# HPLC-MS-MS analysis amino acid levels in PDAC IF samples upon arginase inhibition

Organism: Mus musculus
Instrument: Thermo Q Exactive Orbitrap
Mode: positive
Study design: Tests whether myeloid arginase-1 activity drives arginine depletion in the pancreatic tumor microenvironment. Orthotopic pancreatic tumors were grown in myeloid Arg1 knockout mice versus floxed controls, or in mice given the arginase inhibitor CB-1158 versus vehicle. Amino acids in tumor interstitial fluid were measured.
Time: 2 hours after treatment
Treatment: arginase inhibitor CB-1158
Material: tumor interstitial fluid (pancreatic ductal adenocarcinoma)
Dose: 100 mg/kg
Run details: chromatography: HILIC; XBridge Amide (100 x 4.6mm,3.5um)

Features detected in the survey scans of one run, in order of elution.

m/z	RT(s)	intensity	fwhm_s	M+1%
156.1381	389	4.8e4	49	-
225.1343	389	4.7e4	14	-
151.0614	389	3.8e4	11	-
337.1443	389	3.6e4	24	-
194.1174	390	5.1e5	9	-
304.2112	390	2.8e5	7	16
160.1330	390	2.2e5	9	-
252.1703	390	1.3e5	9	-
210.1486	390	5.7e4	7	-
206.1509	390	5.1e4	6	-
83.0631	390	4.7e4	11	-
359.2281	390	4.2e4	19	-
102.1276	390	4.1e4	9	-
123.0844	390	3.8e4	45	-
148.1330	390	3.4e4	11	-
453.1666	392	8.7e5	6	-
434.3117	392	7.4e5	6	27
285.2280	392	6.4e5	10	-
294.9287	392	5.0e5	17	7
445.2323	392	4.9e5	6	-
227.2226	392	4.8e5	27	-
432.2372	392	4.0e5	7	26
415.2103	392	3.9e5	7	31
114.8927	392	3.8e5	34	-
234.9168	392	2.9e5	17	-
206.1147	392	2.9e5	7	-
286.2483	392	1.7e5	13	-
414.2144	392	1.6e5	4	-
475.3244	392	1.4e5	10	-
191.0224	392	1.3e5	10	-
277.1044	392	1.3e5	29	-
258.2365	392	1.3e5	27	-
258.1696	392	1.2e5	19	-
94.9295	392	1.1e5	26	-
239.9769	392	1.1e5	20	-
139.9144	392	1.0e5	13	-
181.0199	392	9.2e4	23	-
321.1304	392	8.9e4	23	-
181.0215	392	8.3e4	19	-
365.1563	392	8.0e4	27	-
89.1072	392	7.3e4	29	-
191.0078	392	6.6e4	9	-
394.2887	392	6.4e4	20	-
116.8907	392	6.3e4	33	-
244.0707	392	6.3e4	6	-
252.9717	392	5.5e4	19	-
170.8541	392	5.4e4	17	-
123.9406	392	5.3e4	11	-
234.9612	392	5.3e4	13	-
254.9106	392	5.2e4	17	-
202.9939	392	4.7e4	62	-
251.0435	392	4.6e4	7	-
214.9625	392	4.5e4	14	-
172.8514	392	4.5e4	16	-
188.8252	392	4.5e4	20	-
228.0965	392	4.4e4	6	-
270.9822	392	4.1e4	11	-
189.0883	392	4.0e4	6	-
216.0275	392	3.9e4	9	-
270.8846	392	3.9e4	34	-
88.1120	392	3.9e4	20	-
268.9457	392	3.7e4	14	-
265.1767	392	3.7e4	17	-
246.7838	392	3.5e4	7	-
190.9716	392	3.4e4	7	-
232.0489	393	1.4e5	10	-
226.1909	393	1.3e5	7	-
175.0449	393	7.6e4	10	-
173.1072	393	7.2e4	7	-
206.9816	393	6.4e4	7	-
208.0747	393	5.0e4	25	-
147.1125	393	3.7e4	53	-
139.9878	393	3.7e4	24	-
229.1406	393	3.4e4	22	-
176.1068	395	5.1e4	6	-
75.0553	395	3.5e4	80	-
425.1695	396	3.5e5	7	-
316.1609	396	1.5e5	9	-
258.1082	396	1.1e5	7	-
319.1648	396	6.9e4	6	-
146.1709	396	4.7e4	9	-
198.9888	396	4.3e4	13	-
132.0767	396	4.3e4	16	-
174.1486	398	3.7e5	10	-
264.0533	398	2.7e5	9	-
115.0501	398	1.3e5	22	-
232.2016	398	1.1e5	9	-
220.9409	398	1.0e5	13	-
75.0569	398	8.4e4	63	-
228.1589	398	8.3e4	9	-
224.2762	398	7.1e4	26	-
160.9011	398	6.9e4	13	-
379.9929	398	6.0e4	19	-
144.9271	398	5.0e4	9	-
198.9505	398	4.7e4	16	-
218.9429	399	7.5e5	14	-
199.9989	399	3.2e5	56	-
120.1032	399	2.7e5	10	-
201.0647	399	2.6e5	9	-
185.0909	399	1.9e5	9	-
